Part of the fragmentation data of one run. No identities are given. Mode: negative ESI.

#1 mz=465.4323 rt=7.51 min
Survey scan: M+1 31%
* 465.4320|100
* 444.9933|1
* 301.7113|1
* 246.8532|1
* 211.1138|1
* 173.9257|1
* 166.2048|1
* 146.9382|1
* 140.0711|1
* 96.9588|1
* 60.9276|2

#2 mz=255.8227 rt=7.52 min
* 219.8454|100

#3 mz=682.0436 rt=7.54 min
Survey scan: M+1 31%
* 682.0406|68
* 650.0514|9
* 453.0338|100
* 349.2807|6
* 292.2056|6
* 257.9489|6
* 240.9968|6
* 239.0120|7
* 213.0139|46
* 143.0107|18
* 125.1071|6
* 60.9284|16
* 60.0446|5
* 59.9308|5

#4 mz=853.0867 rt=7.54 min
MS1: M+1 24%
* 853.0894|100
* 635.6874|20
* 348.3982|21
* 347.2626|29
* 310.9909|21
* 218.9431|44
* 218.9179|57
* 213.0150|43
* 168.0130|20
* 152.9950|23
* 78.9585|23

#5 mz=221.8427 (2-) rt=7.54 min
* 221.8425|100
* 218.9312|1
* 204.8835|1
* 203.8765|1
* 203.8320|2
* 186.8730|1
* 176.8369|2
* 162.8386|23
* 161.8939|1
* 154.9917|1

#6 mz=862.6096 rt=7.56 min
* 648.0695|7
* 466.8694|8
* 316.7147|7
* 232.7517|7
* 228.9062|7
* 218.1812|8
* 215.0739|23
* 215.0477|100
* 213.0133|19
* 211.8269|7
* 85.9252|7
* 68.0178|7
* 60.9312|18
* 60.0271|8

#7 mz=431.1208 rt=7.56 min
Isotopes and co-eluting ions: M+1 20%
* 411.0005|22
* 390.9926|15
* 370.9912|5
* 350.9893|5
* 231.0753|100
* 231.0097|9
* 215.9681|45
* 199.0373|62
* 192.9507|5
* 187.0968|8
* 173.0582|50
* 171.0549|5
* 143.0509|5
* 120.0865|4

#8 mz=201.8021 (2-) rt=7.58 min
* 219.8451|4
* 201.8018|85
* 166.8327|31
* 164.8356|100
* 159.8931|14

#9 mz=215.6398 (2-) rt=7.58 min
* 219.1138|3
* 219.0883|4
* 195.0063|4
* 194.9872|11
* 182.8595|8
* 170.8707|4
* 166.9920|7
* 159.0424|3
* 157.8623|27
* 126.8802|7
* 125.8724|100

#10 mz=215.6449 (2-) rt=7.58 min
* 195.0061|3
* 194.9876|13
* 182.8591|9
* 170.8706|4
* 166.9922|8
* 157.8625|28
* 153.1285|4
* 128.9952|4
* 126.8806|6
* 125.8724|100
* 122.8937|4
* 116.9951|4
* 60.9271|4

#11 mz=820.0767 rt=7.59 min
* 820.0701|78
* 702.2100|21
* 333.7830|11
* 301.7032|40
* 301.2174|19
* 277.2167|100
* 275.2038|60
* 262.9171|12
* 251.2019|13
* 169.2105|14
* 102.9100|11
* 76.9835|12
* 60.9244|31

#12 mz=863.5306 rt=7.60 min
* 712.2867|46
* 702.3202|83
* 540.0231|48
* 398.7996|42
* 213.0148|70
* 83.0617|40
* 60.9292|64
* 60.9262|100

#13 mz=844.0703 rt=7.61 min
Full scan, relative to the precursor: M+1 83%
* 702.4094|72
* 596.2040|33
* 570.2604|33
* 491.5844|36
* 397.9043|36
* 347.2597|78
* 293.7595|38
* 255.2354|36
* 172.9180|37
* 60.9280|100
* 60.9246|31

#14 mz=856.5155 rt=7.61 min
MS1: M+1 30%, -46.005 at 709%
* 702.4052|54
* 604.7509|36
* 327.2329|61
* 178.8324|33
* 124.0353|28
* 60.9278|100

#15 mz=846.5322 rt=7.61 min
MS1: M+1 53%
* 802.8248|31
* 640.0990|32
* 584.5623|29
* 317.3083|29
* 303.2331|54
* 275.2024|100
* 78.9579|27

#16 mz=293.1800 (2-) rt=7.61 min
* 293.1797|100
* 272.9969|4
* 252.9874|5
* 244.9832|2
* 233.0028|2
* 217.5101|3
* 217.4837|3
* 103.9187|1
* 96.9591|46
* 92.9947|1

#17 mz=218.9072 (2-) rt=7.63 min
* 201.8353|33
* 198.9997|60
* 198.9815|36
* 190.9915|23
* 178.9930|46
* 175.0366|21
* 174.9897|79
* 170.9868|38
* 160.8418|100
* 159.8931|14
* 158.8926|15
* 154.9917|14
* 132.9899|17
* 60.9274|22

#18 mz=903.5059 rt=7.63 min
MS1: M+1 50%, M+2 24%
* 827.9234|26
* 722.4082|29
* 460.4482|32
* 301.7048|100
* 241.0130|67
* 161.9864|28
* 88.8800|30
* 78.9582|36

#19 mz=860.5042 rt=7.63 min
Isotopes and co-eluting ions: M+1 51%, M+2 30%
* 711.0567|97
* 710.9158|83
* 531.3574|45
* 347.2589|54
* 145.9843|40
* 96.9681|37
* 95.9817|39
* 60.9344|100

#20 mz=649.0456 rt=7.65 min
* 649.0461|100
* 629.0367|3
* 580.0518|3
* 473.2788|2
* 435.0232|18
* 387.0217|3
* 367.0186|2
* 347.0124|2
* 266.8124|2
* 213.0150|3
* 73.0108|1
* 60.9271|5

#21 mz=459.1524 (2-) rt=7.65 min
* 459.1524|25
* 245.0911|100
* 60.9318|6

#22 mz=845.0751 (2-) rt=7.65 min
* 1202.4683|3
* 946.1936|3
* 845.0772|100
* 811.5708|4
* 810.5736|7
* 701.5970|6
* 482.9104|3
* 365.2648|9
* 348.2613|6
* 347.2611|36
* 301.6544|5
* 281.2478|4
* 162.8373|4

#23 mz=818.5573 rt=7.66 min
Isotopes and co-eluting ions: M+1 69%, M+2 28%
* 701.5668|15
* 365.2712|25
* 347.2603|100
* 345.3865|11
* 296.7696|10
* 187.1918|11
* 78.9587|11
* 60.9253|20
* 60.9224|10

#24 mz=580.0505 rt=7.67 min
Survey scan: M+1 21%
* 580.0502|100
* 560.0475|2
* 491.0490|2
* 367.0356|9
* 288.2092|1
* 245.2860|1
* 218.9934|5
* 53.9823|1

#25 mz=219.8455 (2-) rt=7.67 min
* 219.8455|100
* 202.8866|1
* 201.8801|1
* 201.8344|2
* 184.8755|1
* 166.8656|1
* 160.8416|12
* 159.8937|1
* 143.8979|1
* 129.8670|1

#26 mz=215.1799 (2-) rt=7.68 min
* 197.1182|4
* 195.0065|6
* 194.9875|27
* 182.8593|27
* 170.8704|4
* 166.9923|14
* 164.9957|3
* 159.0425|5
* 157.8626|27
* 128.9950|6
* 126.8804|8
* 125.8725|100
* 60.7920|4

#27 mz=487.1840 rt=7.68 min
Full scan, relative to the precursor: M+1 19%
* 487.1829|62
* 467.0016|5
* 446.9954|5
* 287.2766|4
* 259.1067|100
* 219.1160|16
* 184.8185|4
* 173.0579|6
* 160.8417|4
* 151.9306|4
* 85.0398|8
* 73.0397|62

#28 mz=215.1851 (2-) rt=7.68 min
* 219.1100|5
* 219.0856|5
* 197.1180|6
* 195.0074|8
* 194.9877|26
* 182.8591|30
* 166.9924|15
* 159.0425|4
* 157.8626|33
* 153.1277|5
* 128.9951|9
* 126.8804|7
* 125.8724|100
* 60.5729|4

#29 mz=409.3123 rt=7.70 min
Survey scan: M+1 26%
* 409.3121|100
* 389.9922|1
* 388.9857|2
* 368.9778|2
* 348.9931|1
* 126.8803|1
* 99.9245|1
* 96.9589|1
* 90.1152|1
* 60.9281|2

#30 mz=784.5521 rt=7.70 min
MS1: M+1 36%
* 436.2916|7
* 418.2771|6
* 391.4537|5
* 365.2694|20
* 347.2596|100
* 275.2018|5
* 215.8947|22
* 215.8683|30
* 182.1424|4
* 168.1268|5
* 162.8383|13
* 160.8418|6
* 78.9582|11

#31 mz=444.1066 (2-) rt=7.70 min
* 444.1067|34
* 218.1350|6
* 162.8384|4
* 160.8416|100

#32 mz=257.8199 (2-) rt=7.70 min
* 221.8424|100
* 219.8454|47

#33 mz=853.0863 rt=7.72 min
* 853.0858|74
* 701.7404|31
* 656.9433|18
* 568.0134|17
* 367.2545|15
* 331.1145|15
* 301.7062|28
* 301.2184|39
* 152.9951|100
* 96.9687|21
* 78.9580|55
* 60.9275|29

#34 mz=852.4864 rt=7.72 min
* 781.8230|17
* 701.8888|33
* 631.4457|15
* 437.2117|24
* 301.2164|56
* 152.9955|100
* 120.1239|16
* 78.9580|48
* 75.9367|15
* 60.9272|40

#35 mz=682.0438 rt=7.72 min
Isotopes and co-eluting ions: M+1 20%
* 682.0431|45
* 652.9487|4
* 650.0512|8
* 453.0332|100
* 287.2972|4
* 266.7253|4
* 239.0118|10
* 229.0097|7
* 213.0149|35
* 143.0110|23
* 110.1117|4
* 60.9246|10

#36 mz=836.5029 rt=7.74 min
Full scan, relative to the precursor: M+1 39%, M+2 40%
* 701.6856|20
* 595.0021|20
* 447.3945|21
* 301.2179|100
* 281.3300|19
* 277.2181|93
* 274.9386|20
* 257.2282|20
* 60.9258|44

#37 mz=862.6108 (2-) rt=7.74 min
* 433.2237|10
* 299.7813|11
* 242.3980|9
* 215.5551|100
* 215.5301|18
* 213.0155|14
* 117.2519|9
* 109.0575|8
* 73.6214|9
* 65.7680|9
* 60.8022|19
* 60.7991|12

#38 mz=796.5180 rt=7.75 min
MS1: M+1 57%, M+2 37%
* 360.3282|9
* 279.2359|10
* 277.2184|51
* 256.1779|7
* 251.2027|47
* 215.0697|29
* 215.0436|100
* 192.8953|7
* 69.0292|8
* 62.0674|7
* 60.9329|15
* 60.9296|14

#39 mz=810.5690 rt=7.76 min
* 810.5631|10
* 807.6567|5
* 567.7910|6
* 497.0121|5
* 365.2705|17
* 347.2601|100
* 301.7098|10
* 301.2171|6
* 275.2017|11
* 270.0292|5
* 169.8721|6
* 78.9580|13
* 60.9338|10
* 60.9306|6

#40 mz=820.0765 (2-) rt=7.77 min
* 1380.4159|2
* 843.5103|2
* 820.0770|100
* 786.5552|2
* 785.5554|7
* 760.4993|2
* 701.4757|2
* 437.2803|2
* 366.2719|3
* 348.2622|12
* 347.2603|9
* 277.2144|7
* 275.1996|6
* 140.0113|2

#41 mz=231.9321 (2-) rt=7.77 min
* 187.9414|63
* 186.9341|53
* 175.9416|100
* 157.9306|13
* 144.9229|23
* 143.9515|50
* 142.9434|36
* 129.9357|38
* 127.8694|40
* 116.9277|46
* 115.9199|64
* 100.9328|43
* 99.9249|92
* 84.9379|26

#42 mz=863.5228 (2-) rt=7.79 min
* 1003.6968|42
* 709.2930|31
* 702.4190|59
* 629.0283|33
* 580.0465|44
* 435.0180|100
* 387.0254|30
* 308.4116|31
* 301.7524|34
* 301.7047|94
* 147.3125|30

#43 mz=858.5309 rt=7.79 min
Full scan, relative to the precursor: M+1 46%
* 327.2333|58
* 323.2239|42
* 263.2050|100
* 214.0582|46

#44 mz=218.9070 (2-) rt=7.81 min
* 201.8350|14
* 199.0185|17
* 199.0001|77
* 198.9830|48
* 190.9922|32
* 178.9925|77
* 175.0374|28
* 174.9896|100
* 170.9872|41
* 160.8415|72
* 159.8938|17
* 158.8932|23
* 132.9899|20
* 60.9349|19

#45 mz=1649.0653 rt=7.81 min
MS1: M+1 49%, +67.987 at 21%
* 1045.4639|26
* 787.5184|30
* 701.7612|32
* 302.2181|42
* 301.2157|100
* 277.2168|68
* 167.2461|23

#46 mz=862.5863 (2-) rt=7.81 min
* 736.6148|36
* 702.1121|58
* 498.9081|35
* 465.1725|32
* 418.4405|35
* 301.7042|100
* 213.0149|64
* 100.2405|34
* 93.6088|35
* 92.5098|31
* 82.4581|33
* 74.7269|36
* 60.9249|100

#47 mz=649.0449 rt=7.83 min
* 649.0459|100
* 629.0386|5
* 580.0500|2
* 435.0223|19
* 367.0196|2
* 331.7305|2
* 213.0148|4
* 100.8573|2
* 60.9347|4
* 60.9313|2
* 54.0190|2
* 51.0359|2

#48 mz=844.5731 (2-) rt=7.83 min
* 810.5699|36
* 581.6876|4
* 462.2978|9
* 422.8852|3
* 365.2701|23
* 347.2594|100
* 293.1758|4
* 276.8869|4
* 267.1971|4
* 228.9547|4
* 215.7726|39
* 196.0372|7
* 162.8386|4
* 140.0105|5

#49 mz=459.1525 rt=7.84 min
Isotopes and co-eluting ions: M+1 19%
* 459.1530|28
* 438.9948|4
* 398.9942|4
* 245.1188|6
* 245.0909|100
* 215.1588|5
* 215.1329|33
* 60.8969|6

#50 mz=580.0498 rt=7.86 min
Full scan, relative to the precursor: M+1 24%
* 580.0500|100
* 560.0422|3
* 559.0388|2
* 491.0460|2
* 367.0345|7
* 72.9127|1

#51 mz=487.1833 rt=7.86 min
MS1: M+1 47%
* 487.1838|53
* 466.9986|6
* 331.8432|5
* 259.1069|100
* 173.0581|8
* 102.8741|4
* 85.0395|8
* 73.0397|68
* 60.9287|10

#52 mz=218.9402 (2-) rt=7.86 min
* 202.8865|15
* 201.8349|22
* 198.9990|63
* 198.9812|27
* 190.9917|26
* 184.8762|14
* 178.9926|48
* 175.0366|14
* 174.9894|69
* 170.9863|26
* 160.8418|100
* 158.8919|16
* 132.9902|24
* 129.8664|21

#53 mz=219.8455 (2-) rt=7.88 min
* 219.8455|100
* 202.8869|1
* 201.8796|1
* 201.8344|2
* 184.8756|1
* 160.8416|9
* 159.8934|1
* 143.8978|1
* 129.8663|1
* 60.9267|1

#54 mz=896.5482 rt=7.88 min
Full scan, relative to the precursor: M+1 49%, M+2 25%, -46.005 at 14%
* 654.0461|23
* 564.7299|20
* 526.4860|20
* 472.7039|21
* 386.4041|26
* 327.2336|48
* 301.2180|100
* 224.0688|28
* 142.9526|19
* 78.9579|20
* 73.0516|17

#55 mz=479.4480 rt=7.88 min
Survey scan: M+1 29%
* 479.4481|100
* 57.0333|2

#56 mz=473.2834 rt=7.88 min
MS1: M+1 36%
* 473.2838|100
* 452.9902|3
* 432.9979|2
* 292.2886|3
* 205.1599|5
* 165.1366|2

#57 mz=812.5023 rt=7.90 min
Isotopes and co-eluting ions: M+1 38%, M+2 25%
* 557.6932|6
* 410.7876|5
* 329.2500|8
* 277.2502|7
* 277.2176|100
* 275.2029|8
* 250.8556|4
* 98.1307|4
* 98.1036|4
* 86.9231|5
* 78.9581|7
* 60.9293|10
* 60.9262|7

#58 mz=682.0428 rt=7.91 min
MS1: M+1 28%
* 682.0438|46
* 650.0505|12
* 453.0338|100
* 424.4579|4
* 225.8329|4
* 213.0148|39
* 143.0106|15
* 60.9257|13
* 60.0369|5

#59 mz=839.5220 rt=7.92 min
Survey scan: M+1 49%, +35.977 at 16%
* 711.5486|15
* 565.0654|7
* 395.4682|4
* 391.6810|5
* 344.1885|4
* 253.8792|5
* 197.0294|5
* 77.9240|4
* 61.9873|100
* 60.9355|12

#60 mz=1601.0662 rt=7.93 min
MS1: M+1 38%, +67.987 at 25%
* 762.5112|8
* 711.7277|6
* 702.7327|11
* 385.9186|6
* 278.2185|24
* 277.2172|100
* 264.4149|6
* 225.0653|5

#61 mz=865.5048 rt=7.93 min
* 702.5007|77
* 582.5952|47
* 521.3193|40
* 214.0176|50
* 213.0143|67
* 191.8811|37
* 179.0853|44
* 60.9275|54
* 60.9243|100

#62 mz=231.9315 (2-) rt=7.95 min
* 187.9417|63
* 186.9338|46
* 175.9415|100
* 147.9464|14
* 144.9227|24
* 143.9512|46
* 142.9433|30
* 129.9355|29
* 127.8697|16
* 116.9277|47
* 115.9199|54
* 100.9327|32
* 99.9249|83
* 84.9377|25

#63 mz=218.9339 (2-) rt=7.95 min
* 199.0184|24
* 199.0003|88
* 198.9807|68
* 190.9927|43
* 179.0108|16
* 178.9929|61
* 175.0380|19
* 174.9896|100
* 171.0046|16
* 170.9876|43
* 160.8418|58
* 158.8938|16
* 132.9902|18
* 60.9291|18

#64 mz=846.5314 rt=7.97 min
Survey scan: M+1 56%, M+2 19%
* 743.4373|11
* 711.7207|38
* 711.5827|21
* 641.4077|12
* 327.2359|13
* 303.2327|32
* 301.2180|91
* 277.2171|100
* 251.2017|37
* 224.0707|15
* 168.0416|16
* 78.9578|15
* 60.9365|28
* 60.9333|11

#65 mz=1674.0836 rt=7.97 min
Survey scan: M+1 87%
* 836.5313|17
* 762.5040|13
* 701.9088|12
* 505.0850|7
* 458.3390|8
* 327.2323|16
* 301.2170|32
* 277.2177|100
* 277.1893|7
* 224.0675|10
* 176.4003|6

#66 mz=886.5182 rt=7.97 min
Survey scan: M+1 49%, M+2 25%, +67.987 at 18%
* 701.7319|86
* 651.3187|45
* 327.2330|51
* 301.2183|100

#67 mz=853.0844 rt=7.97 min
* 853.0872|81
* 701.6404|26
* 301.2188|70
* 257.1003|19
* 235.9147|21
* 152.9951|100
* 129.9397|20
* 78.9580|68
* 60.9267|56
* 59.9570|21

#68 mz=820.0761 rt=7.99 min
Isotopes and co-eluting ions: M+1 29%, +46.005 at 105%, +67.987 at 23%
* 820.0833|100
* 424.8638|19
* 277.2155|22
* 70.0865|15
* 60.9299|35
* 60.9270|17

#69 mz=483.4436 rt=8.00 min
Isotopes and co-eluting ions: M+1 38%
* 483.4437|47
* 340.3556|5
* 215.9751|58
* 81.8862|5
* 78.9577|6
* 59.0128|100
* 54.0480|5

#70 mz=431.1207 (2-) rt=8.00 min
* 431.1237|16
* 411.0020|17
* 390.9922|15
* 385.5379|4
* 370.9963|9
* 350.9898|5
* 231.0753|100
* 215.9782|11
* 215.9521|30
* 199.0376|60
* 187.0965|6
* 173.0579|42
* 171.0554|7
* 60.7437|9

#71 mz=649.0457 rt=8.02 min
* 649.0461|100
* 629.0359|5
* 435.0234|21
* 264.3034|2
* 213.0145|2
* 119.9788|2
* 72.0476|2
* 60.9295|5

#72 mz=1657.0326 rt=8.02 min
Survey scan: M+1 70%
* 1461.4193|22
* 806.5952|27
* 792.4724|24
* 739.1516|26
* 712.2231|82
* 698.7864|23
* 519.8409|24
* 463.2285|64
* 328.2327|29
* 327.2314|49
* 283.2416|23
* 254.3693|20
* 237.4183|24
* 152.9950|100

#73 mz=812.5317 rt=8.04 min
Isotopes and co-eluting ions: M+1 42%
* 528.3116|9
* 329.2522|10
* 303.2332|76
* 301.2179|88
* 277.2177|100
* 275.2028|10
* 274.0299|6
* 257.2273|25
* 224.0689|12
* 219.0080|22
* 203.9683|5
* 168.0427|19
* 78.9582|26
* 59.0127|8

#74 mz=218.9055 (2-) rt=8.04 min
* 233.8113|11
* 201.8345|21
* 199.0003|98
* 198.9834|58
* 190.9920|37
* 179.0089|12
* 178.9923|69
* 175.0368|21
* 174.9894|100
* 170.9867|32
* 160.8415|52
* 154.9921|19
* 132.9897|24
* 60.9287|27

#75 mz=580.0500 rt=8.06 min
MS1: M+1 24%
* 580.0499|100
* 560.0482|2
* 559.0364|1
* 491.0491|2
* 471.0321|1
* 367.0354|9
* 347.0344|1
* 306.8048|1
* 215.2321|13
* 160.8406|1
* 89.0575|1

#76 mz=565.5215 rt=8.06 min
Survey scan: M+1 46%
* 565.5233|25
* 547.5100|34
* 535.5143|7
* 507.4794|100
* 301.7092|10
* 204.0650|4
* 99.0560|4
* 99.0074|6
* 90.9014|4
* 73.0281|4
* 60.9300|12
* 57.0335|11

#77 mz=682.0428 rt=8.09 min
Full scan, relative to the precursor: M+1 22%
* 682.0419|50
* 650.0544|12
* 475.2871|4
* 453.0328|100
* 301.7164|6
* 239.0119|5
* 237.2575|5
* 229.0094|6
* 213.0146|36
* 143.0107|16
* 111.0488|4
* 60.9360|5
* 60.9300|7
* 60.9257|7

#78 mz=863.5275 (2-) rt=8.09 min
* 650.0550|21
* 644.8951|11
* 630.0329|11
* 602.9661|12
* 580.0438|20
* 435.0184|44
* 306.8820|11
* 289.5459|12
* 224.7689|10
* 215.6834|100
* 215.6584|26
* 139.4222|10

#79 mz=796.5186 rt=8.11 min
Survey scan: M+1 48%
* 734.7929|20
* 702.6091|25
* 317.7040|16
* 275.2029|100
* 253.2167|92
* 227.2018|25
* 160.8422|20
* 109.1275|17
* 106.9424|20
* 66.0657|17
* 60.9308|29

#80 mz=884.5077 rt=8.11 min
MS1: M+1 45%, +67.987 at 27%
* 884.5153|21
* 702.6099|18
* 667.4662|11
* 574.2772|23
* 515.9177|13
* 327.2334|15
* 246.0365|16
* 159.0036|25
* 152.9955|100
* 151.9566|12
* 78.9582|48

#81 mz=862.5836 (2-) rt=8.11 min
* 702.6498|40
* 702.5281|44
* 386.0302|33
* 301.6590|100
* 272.0836|31
* 213.0141|65
* 161.3446|28
* 153.5065|33
* 122.1537|33
* 87.0626|25
* 79.1414|30
* 71.4039|29
* 60.9313|59

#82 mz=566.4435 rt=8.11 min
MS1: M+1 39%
* 548.5168|6
* 508.4810|19
* 507.4748|3
* 215.2106|33
* 99.0079|100
* 55.0177|5

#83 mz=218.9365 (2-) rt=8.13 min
* 199.0181|15
* 199.0003|66
* 198.9826|46
* 190.9925|37
* 186.8861|13
* 178.9921|55
* 175.0381|28
* 174.9896|100
* 170.9866|39
* 160.8415|50
* 158.8919|25
* 154.9921|17
* 132.9898|26
* 60.9303|16

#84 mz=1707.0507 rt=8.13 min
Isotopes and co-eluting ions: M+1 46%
* 928.1213|9
* 792.4702|10
* 481.2338|23
* 463.2256|46
* 328.2344|18
* 327.2334|46
* 283.2413|19
* 262.8405|9
* 215.5878|100
* 199.6617|9
* 152.9953|90
* 142.8058|9
* 126.3068|10

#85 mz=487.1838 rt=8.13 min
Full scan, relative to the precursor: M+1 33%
* 487.1838|60
* 454.4702|4
* 446.9955|5
* 426.9861|4
* 259.1068|100
* 238.7411|4
* 173.0576|8
* 88.1207|3
* 85.0398|9
* 73.0397|72

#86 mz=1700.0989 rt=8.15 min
* 1613.5341|13
* 1127.0677|9
* 972.7280|11
* 812.5314|33
* 703.0850|10
* 702.9551|18
* 347.8714|11
* 331.7128|9
* 327.2348|69
* 283.2414|36
* 277.2183|100
* 188.2595|9
* 168.0436|9
* 143.9430|9

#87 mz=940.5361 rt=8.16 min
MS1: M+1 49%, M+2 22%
* 712.4538|52
* 430.7076|15
* 428.8560|13
* 391.8047|14
* 291.1786|12
* 135.0062|15
* 112.9845|100

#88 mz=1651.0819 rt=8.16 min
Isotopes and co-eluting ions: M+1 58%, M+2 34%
* 1374.4288|18
* 1357.9012|15
* 712.5402|54
* 376.9978|13
* 327.2336|25
* 279.2317|42
* 278.2191|30
* 277.2181|100
* 275.2014|20
* 259.7062|14
* 173.1827|13
* 132.0817|14
* 117.7934|15

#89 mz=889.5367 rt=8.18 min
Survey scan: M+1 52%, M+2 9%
* 701.8780|5
* 285.0563|3
* 283.1211|4
* 199.7900|3
* 192.0184|4
* 76.0825|3
* 65.0446|3
* 61.9873|100

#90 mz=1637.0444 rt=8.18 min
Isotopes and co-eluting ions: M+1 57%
* 1245.9478|7
* 921.6304|7
* 328.2363|8
* 327.2296|20
* 302.2186|9
* 301.2188|30
* 283.2428|10
* 263.7838|6
* 215.0469|100

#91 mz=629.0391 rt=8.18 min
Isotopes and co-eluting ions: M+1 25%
* 629.0394|100
* 540.0364|2
* 511.0594|2
* 501.0114|2
* 477.2866|2
* 363.2412|7
* 362.2379|46
* 301.7094|4
* 215.0362|30
* 156.9985|2
* 105.9472|3
* 67.0670|2
* 60.9303|4

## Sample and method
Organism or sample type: Danio rerio
Instrument: Thermo Q Exactive HF-X Orbitrap
Preparation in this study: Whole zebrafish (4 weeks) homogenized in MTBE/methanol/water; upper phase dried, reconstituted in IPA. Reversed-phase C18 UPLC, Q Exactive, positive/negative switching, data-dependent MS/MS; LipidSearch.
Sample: method: reversed phase C18, positive/negative switching, lipidomics; material: muscle; time: 4 weeks; genotype: wild type; chromatography: Reversed phase; ACQUITY UPLC BEH C18 (100 x 2.1mm,1.7um)
Study: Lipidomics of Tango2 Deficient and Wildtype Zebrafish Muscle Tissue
